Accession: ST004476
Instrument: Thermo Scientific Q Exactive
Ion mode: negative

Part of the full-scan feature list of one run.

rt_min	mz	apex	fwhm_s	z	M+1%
2.30	380.255	1.1e5	4	-	-
2.30	122.022	1.1e5	9	-	-
2.30	169.087	3.3e5	7	-	-
2.30	293.611	2.0e5	17	-	-
2.30	345.244	1.1e5	6	-	-
2.31	297.280	6.8e5	5	1	23
2.31	567.536	4.9e5	3	1	47
2.31	587.504	2.4e5	4	1	38
2.31	390.229	2.1e5	4	-	-
2.31	284.417	1.4e5	3	-	-
2.31	345.292	1.1e5	4	-	-
2.31	314.215	1.1e5	6	-	-
2.31	180.033	1.1e5	5	-	-
2.31	379.252	5.3e5	5	-	-
2.31	295.263	4.3e5	6	1	27
2.31	235.953	3.3e5	15	-	-
2.31	150.056	2.0e5	6	-	-
2.31	284.424	1.8e5	4	-	-
2.31	365.267	1.6e5	6	-	-
2.31	399.220	1.4e5	4	-	-
2.31	607.473	1.2e5	3	-	-
2.31	162.112	1.2e5	60	-	-
2.31	127.040	1.1e5	59	-	-
2.32	263.013	4.2e5	4	-	-
2.32	121.031	2.3e5	12	-	-
2.32	366.228	1.6e5	3	-	-
2.32	138.056	1.2e5	4	-	-
2.32	308.267	6.9e5	5	-	-
2.32	105.989	3.4e5	44	-	-
2.32	105.046	3.3e5	76	-	-
2.32	285.595	3.2e5	4	2	40
2.32	565.520	2.5e5	4	-	-
2.32	585.489	2.3e5	2	1	20
2.32	301.627	2.2e5	8	-	-
2.32	249.185	2.1e5	4	-	-
2.32	192.078	1.7e5	74	-	-
2.32	166.051	1.6e5	9	-	-
2.32	225.113	1.6e5	7	-	-
2.33	320.168	6.4e5	6	1	21
2.33	339.254	3.8e5	5	1	36
